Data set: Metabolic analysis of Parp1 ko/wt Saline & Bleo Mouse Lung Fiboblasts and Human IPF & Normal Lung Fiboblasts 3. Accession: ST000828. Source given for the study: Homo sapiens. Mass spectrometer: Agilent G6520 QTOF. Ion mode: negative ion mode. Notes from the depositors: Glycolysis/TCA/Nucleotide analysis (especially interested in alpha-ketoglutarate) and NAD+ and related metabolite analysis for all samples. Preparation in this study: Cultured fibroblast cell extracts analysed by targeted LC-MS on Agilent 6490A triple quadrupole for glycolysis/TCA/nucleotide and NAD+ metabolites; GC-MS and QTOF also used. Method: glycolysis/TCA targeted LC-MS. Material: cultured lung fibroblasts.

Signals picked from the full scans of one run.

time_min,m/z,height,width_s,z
8.02,293.177,7.6e2,16,-
8.02,127.085,6.4e2,15,-
8.02,153.064,6.3e2,9,-
8.02,118.969,6.1e2,10,-
8.02,181.009,5.9e2,18,-
8.03,271.085,9.9e2,85,-
8.03,361.080,9.5e2,6,-
8.03,166.981,8.1e2,11,-
8.05,1050.057,1.2e3,27,-
8.05,603.958,9.5e2,62,-
8.05,243.175,9.3e2,14,-
8.05,593.975,8.2e2,35,-
8.05,228.124,7.9e2,11,-
8.05,347.012,7.6e2,15,-
8.05,985.003,7.6e2,10,-
8.05,387.018,6.0e2,9,-
8.05,1092.136,5.8e2,20,-
8.07,233.090,9.7e2,12,-
8.07,235.179,7.7e2,26,-
8.07,138.022,6.0e2,6,-
8.10,225.080,8.7e2,10,-
8.10,365.067,8.1e2,13,-
8.10,585.307,7.0e2,8,-
8.12,346.087,1.3e3,15,-
8.12,664.418,1.2e3,16,-
8.12,386.102,1.2e3,9,-
8.12,233.093,1.1e3,23,-
8.12,331.189,1.1e3,6,-
8.12,608.351,8.9e2,7,-
8.13,365.073,7.2e2,18,-
8.13,594.338,6.6e2,4,-
8.15,193.055,1.5e3,9,-
8.15,598.305,9.7e2,13,-
8.15,303.231,7.9e2,54,-
8.15,595.286,5.8e2,10,-
8.17,392.184,1.6e3,9,1
8.17,608.358,7.2e2,9,-
8.18,595.300,5.9e2,9,-
8.20,663.315,6.9e2,8,-
8.22,571.286,1.1e3,14,-
8.22,223.019,7.8e2,21,-
8.22,311.170,7.3e2,6,-
8.22,636.388,6.9e2,16,-
8.23,270.206,1.5e3,14,-
8.23,333.091,1.3e3,9,-
8.23,414.212,7.0e2,8,-
8.23,152.932,6.7e2,42,-
8.23,158.083,5.9e2,10,-
8.27,187.061,1.6e3,11,-
8.27,185.117,1.1e3,19,-
8.27,897.019,1.1e3,27,-
8.27,757.978,7.4e2,39,-
8.28,249.033,1.6e3,7,-
8.28,351.217,1.5e3,14,-
8.28,864.573,8.4e2,14,1
8.28,1036.062,7.8e2,41,-
8.28,387.189,6.8e2,7,-
8.30,884.001,7.5e2,15,-
8.30,215.163,7.3e2,24,-
8.32,842.587,9.0e2,18,1
8.32,185.150,7.6e2,11,-
8.33,832.509,1.4e3,15,1
8.33,822.529,8.9e2,14,-
8.33,347.011,7.3e2,7,-
8.33,862.560,7.2e2,11,-
8.33,269.242,7.0e2,6,-
8.35,159.101,9.1e2,25,-
8.35,174.989,7.6e2,26,-
8.35,164.034,7.6e2,8,-
8.35,340.998,6.7e2,6,-
8.35,305.246,5.9e2,29,-
8.37,235.178,1.4e3,36,-
8.37,187.059,1.0e3,6,-
8.37,826.554,5.9e2,21,1
8.38,299.000,1.1e3,18,-
8.38,173.108,1.1e3,9,-
8.38,271.086,1.0e3,19,-
8.38,820.517,9.2e2,9,1
8.38,185.111,8.0e2,7,-
8.38,817.571,5.9e2,11,-
8.40,185.012,8.8e2,8,-
8.40,299.002,8.5e2,17,-
8.40,810.778,8.1e2,11,-
8.40,113.021,7.5e2,32,-
8.40,151.044,7.1e2,30,-
8.40,177.042,6.4e2,15,-
8.42,201.147,7.4e2,17,-
8.42,174.058,6.1e2,14,-
8.43,816.571,1.1e3,20,-
8.43,820.507,7.8e2,9,-
8.43,984.985,6.0e2,13,-
8.43,92.927,5.6e2,19,-
8.45,796.511,1.3e3,15,1
8.45,305.032,9.6e2,7,-
8.45,199.097,6.8e2,14,-
8.45,293.176,6.0e2,22,-
8.47,235.181,1.3e3,28,-
8.47,798.524,8.6e2,17,1
8.47,388.821,5.9e2,6,-
8.48,791.553,1.5e3,11,-
8.48,130.055,1.3e3,10,-
8.48,170.082,6.3e2,15,-
8.50,182.052,7.2e2,8,-
8.52,301.158,1.2e3,12,-
8.53,279.080,1.6e3,13,-
8.55,168.079,8.1e2,15,-
8.55,709.940,6.0e2,24,-
8.57,269.247,1.0e3,25,-
8.58,161.081,5.6e2,13,-
8.60,199.168,9.8e2,63,-
8.60,168.076,8.0e2,22,-
8.60,760.749,6.6e2,7,-
8.62,763.525,1.3e3,26,1
8.62,183.004,7.7e2,41,-
8.63,357.933,1.0e3,7,-
8.63,308.120,8.4e2,14,-
8.63,340.995,7.3e2,11,-
8.63,171.060,6.5e2,6,-
8.63,469.943,6.2e2,58,-
8.63,1005.004,6.1e2,38,-
8.65,158.079,6.6e2,7,-
8.65,884.007,6.2e2,60,-
8.65,183.100,5.8e2,16,-
8.67,330.201,8.3e2,17,-
8.67,209.069,7.9e2,48,-
8.68,824.540,1.3e3,24,1
8.68,143.071,8.2e2,25,-
8.68,181.004,7.3e2,14,-
8.68,148.044,6.7e2,19,-
8.68,372.062,6.0e2,16,-
8.68,818.472,5.8e2,20,-
8.70,206.084,8.4e2,9,-
8.70,280.149,8.0e2,12,-
8.70,269.083,7.1e2,7,-
8.72,206.081,9.8e2,11,-
8.72,174.991,9.2e2,21,-
8.72,305.247,6.5e2,17,-
8.73,286.097,8.0e2,21,-
8.73,269.242,6.8e2,9,-
8.75,121.034,1.1e3,7,-
8.75,323.111,8.7e2,16,-
8.75,756.483,7.5e2,21,-
8.75,840.567,6.8e2,23,-
8.77,791.554,1.0e3,30,-
8.77,347.007,8.1e2,46,-
8.78,994.027,7.2e2,104,-
8.78,800.542,7.0e2,43,1
8.78,1034.989,6.5e2,59,-
8.80,305.037,1.6e3,14,-
8.80,748.510,9.7e2,27,-
8.80,885.546,6.0e2,48,-
8.82,253.214,9.9e2,10,-
8.82,323.106,9.4e2,13,-
8.82,304.053,7.7e2,14,-
8.82,329.186,5.8e2,9,-
8.82,151.045,5.8e2,10,-
8.83,693.967,8.5e2,8,-
8.83,709.934,5.6e2,19,-
8.85,129.088,1.2e3,35,-
8.85,802.557,1.2e3,21,1
8.85,345.087,9.5e2,28,-
8.85,303.228,6.3e2,41,-
8.88,286.176,9.1e2,11,-
8.90,263.055,1.0e3,27,-
8.90,693.970,9.0e2,43,-
8.90,392.138,8.4e2,6,-
8.90,429.262,6.8e2,10,-
8.90,293.177,6.0e2,21,-
8.92,177.041,9.9e2,17,-
8.92,844.603,8.0e2,8,-
8.92,142.021,6.5e2,37,-
8.93,311.166,1.5e3,40,-
8.93,131.078,1.1e3,18,-
8.93,194.905,6.6e2,24,-
8.93,1005.010,5.7e2,40,-
8.95,143.108,1.1e3,17,-
8.95,172.098,1.1e3,16,-
8.95,174.991,1.1e3,16,-
8.95,1036.056,5.9e2,13,-
8.97,785.979,9.9e2,6,-
8.97,208.933,9.7e2,32,-
8.97,262.065,9.7e2,8,-
8.97,201.124,9.4e2,11,-
8.97,176.990,8.9e2,26,-
8.97,352.107,6.6e2,25,-
8.98,323.105,1.1e3,21,-
8.98,327.027,7.9e2,7,-
8.98,399.096,6.0e2,19,-
8.98,249.974,5.7e2,41,-
9.00,250.038,7.9e2,12,-
9.00,269.077,7.9e2,17,-
9.00,274.052,7.6e2,52,-
9.00,840.574,6.7e2,19,-
9.00,187.096,6.4e2,7,-
9.02,238.024,1.5e3,31,-
9.02,215.031,1.3e3,30,-
9.02,248.044,1.1e3,16,-
9.02,345.086,9.9e2,25,-
9.02,341.015,8.7e2,13,-
9.02,316.060,6.6e2,19,-
9.02,329.092,6.3e2,9,-
9.03,223.020,8.8e2,73,-
9.05,177.043,1.3e3,10,-
9.05,253.997,1.0e3,28,-
9.05,276.051,7.9e2,28,-
9.05,277.077,6.5e2,8,-
9.07,339.032,1.6e3,33,1
9.07,235.180,8.1e2,32,-
9.07,387.023,5.7e2,5,-
9.08,228.163,1.6e3,11,-
9.08,347.003,1.0e3,9,-
9.08,348.997,6.5e2,12,-
9.08,255.995,6.2e2,7,-
9.08,776.529,6.1e2,22,-
9.08,171.055,5.8e2,12,-
9.08,178.035,5.6e2,15,-
9.10,1040.317,6.3e2,14,-
9.12,269.246,8.2e2,21,-
9.12,286.099,7.4e2,17,-
9.13,117.055,1.0e3,17,-
9.13,262.069,7.0e2,5,-
9.17,248.042,1.1e3,8,-
9.18,228.159,1.2e3,17,-
9.18,158.119,6.4e2,11,-
9.18,211.064,6.1e2,14,-
9.22,183.003,7.1e2,10,-
9.22,715.976,7.0e2,6,-
9.25,253.214,8.4e2,13,-
9.25,273.126,7.2e2,9,-
9.25,113.022,6.6e2,35,-
9.25,539.136,6.3e2,56,-
9.25,844.601,6.1e2,26,-
9.27,275.105,1.1e3,20,-
9.27,221.089,8.2e2,16,-
9.27,181.006,7.0e2,15,-
9.27,347.242,6.8e2,15,-
9.27,265.137,6.3e2,7,-
9.30,231.133,6.2e2,8,-
9.32,521.029,8.6e2,9,-
9.32,271.077,7.5e2,10,-
9.32,417.068,6.5e2,11,-
9.33,305.026,1.0e3,6,-
9.33,347.009,7.5e2,18,-
9.33,521.033,6.2e2,17,-
9.35,499.050,1.1e3,17,-
9.35,253.219,9.1e2,8,-
9.35,715.966,8.0e2,7,-
9.35,164.070,7.8e2,32,-
9.35,263.048,7.3e2,12,-
9.37,273.000,5.9e2,13,-
9.37,183.007,5.7e2,14,-
9.38,174.992,1.1e3,50,-
9.38,308.033,1.0e3,22,-
9.38,171.100,8.1e2,7,-
9.38,79.957,7.6e2,20,-
9.38,118.968,6.2e2,7,-
9.42,387.022,6.3e2,11,-
9.43,1062.018,1.4e3,40,-
9.43,129.089,1.1e3,14,-
9.43,999.023,5.6e2,23,-
9.45,715.979,6.1e2,4,-
9.47,181.965,1.5e3,32,-
9.47,308.030,9.5e2,27,-
9.47,796.014,6.0e2,11,-
9.47,814.558,5.8e2,26,-
9.48,357.931,6.7e2,48,-
9.48,183.011,6.3e2,21,-
9.48,183.964,6.2e2,22,-
9.48,593.972,5.7e2,11,-
9.52,241.118,1.1e3,21,-
9.53,171.135,1.6e3,13,-
9.53,325.018,7.3e2,22,-
9.53,603.956,6.7e2,18,-
9.55,176.990,8.3e2,21,-
9.55,269.248,7.1e2,12,-
9.55,167.039,6.5e2,18,-
9.57,188.092,9.2e2,18,-
9.58,292.057,1.6e3,25,-
9.58,171.103,7.7e2,8,-
9.58,242.213,6.6e2,12,-
9.58,380.997,6.2e2,48,-
9.62,214.147,8.5e2,11,-
9.62,248.043,7.9e2,5,-
9.63,199.168,8.8e2,46,-
9.65,1080.013,5.8e2,26,-
9.67,785.977,1.3e3,5,-
9.67,796.021,7.7e2,43,-
9.67,417.070,7.0e2,21,-
9.67,999.011,6.4e2,25,-
9.68,1008.005,9.2e2,49,-
9.68,302.073,8.5e2,11,-
9.68,330.111,7.5e2,5,-
9.68,200.053,6.3e2,34,-
9.68,969.000,6.1e2,23,-
9.68,269.243,5.8e2,9,-
9.70,227.063,1.2e3,7,-
9.70,299.004,1.1e3,57,-
9.73,303.230,6.4e2,13,-
9.75,131.082,1.3e3,42,-
9.75,171.102,1.0e3,16,-
9.75,144.065,8.1e2,17,-
9.77,245.095,1.0e3,28,-
9.77,269.247,7.9e2,5,-
9.78,248.042,6.5e2,11,-
9.80,174.087,1.6e3,35,-
9.80,193.053,1.5e3,60,-
9.80,357.131,1.1e3,51,-
9.82,215.027,1.6e3,26,-
9.82,319.024,1.0e3,28,-
9.85,603.957,9.3e2,16,-
9.87,302.076,1.0e3,14,-
9.87,331.082,6.3e2,5,-
9.88,125.002,9.3e2,8,-
9.88,146.175,8.2e2,9,-
9.88,311.170,8.2e2,12,-
9.90,121.030,1.3e3,34,-
9.92,148.067,7.2e2,18,-
9.93,183.011,6.5e2,14,-
9.95,761.509,7.8e2,10,-
9.97,217.118,1.5e3,27,-
9.97,124.995,9.6e2,12,-
9.98,176.043,1.1e3,24,-
9.98,253.216,1.0e3,49,-
9.98,279.231,6.4e2,13,-
9.98,142.020,6.1e2,32,-
10.00,291.128,1.1e3,24,-
10.00,267.077,1.0e3,6,-
10.02,220.997,1.2e3,15,-
10.02,204.063,6.1e2,20,-
10.03,223.017,8.3e2,12,-
10.03,208.071,7.1e2,13,-
10.05,171.137,1.4e3,46,-
10.05,269.243,7.1e2,13,-
10.07,281.248,1.4e3,38,-
10.07,387.037,9.0e2,28,-
10.08,146.173,1.2e3,39,-
10.10,785.980,1.5e3,9,-
10.10,305.023,9.5e2,49,-
10.10,115.039,6.5e2,26,-
10.12,261.060,1.4e3,11,-
10.12,728.994,1.1e3,36,-
10.12,204.023,7.0e2,26,-
10.12,347.010,5.7e2,36,-
10.13,371.070,1.0e3,27,-
10.13,167.042,9.2e2,37,-
10.13,269.247,6.4e2,22,-
10.13,215.029,5.8e2,4,-
10.15,220.991,9.0e2,12,-
10.15,332.059,7.0e2,16,-
10.15,181.040,6.0e2,11,-
10.15,174.089,5.6e2,12,-
10.17,267.073,1.0e3,27,-
10.18,365.135,1.0e3,16,-
10.18,84.046,6.2e2,30,-
10.18,357.928,5.9e2,33,-
10.20,780.026,1.4e3,164,-
10.20,158.082,7.5e2,7,-
10.20,183.016,6.7e2,12,-
10.22,121.035,9.5e2,18,-
10.22,116.071,7.7e2,32,-
10.25,311.170,7.1e2,7,-
10.25,272.084,7.0e2,10,-
10.25,181.045,6.7e2,14,-
10.27,319.025,1.1e3,20,-
10.27,227.098,7.6e2,15,-
10.28,174.991,7.6e2,8,-
10.28,325.016,5.9e2,6,-
10.30,285.098,1.4e3,24,-
10.32,115.037,6.5e2,13,-
10.32,796.025,6.1e2,19,-
10.33,227.201,1.3e3,44,-
10.33,155.067,8.3e2,8,-
10.33,171.100,8.2e2,22,-
10.35,208.069,7.0e2,34,-
10.37,269.245,5.9e2,12,-
10.38,285.102,1.2e3,24,-
10.38,176.043,9.0e2,23,-
10.40,252.087,9.4e2,23,-
10.40,311.166,8.6e2,21,-
10.43,116.974,7.5e2,10,-
10.45,215.034,1.2e3,13,-
10.45,248.045,1.2e3,16,-
10.45,210.932,8.2e2,14,-
10.45,253.218,7.1e2,8,-
10.45,142.020,6.0e2,29,-
10.47,345.086,7.9e2,7,-
10.47,978.979,7.1e2,24,-
10.47,941.001,7.0e2,35,-
10.47,1045.999,5.8e2,13,-
10.48,137.033,7.6e2,11,-
10.48,423.092,6.4e2,26,-
10.50,325.019,1.5e3,22,-
10.50,274.051,1.1e3,12,-
10.50,329.089,9.1e2,16,-
10.50,364.129,6.3e2,15,-
10.52,172.959,6.5e2,16,-
10.53,339.032,1.2e3,23,-
10.53,271.158,5.9e2,9,-
10.55,219.103,7.9e2,10,-
10.55,245.145,6.1e2,9,-
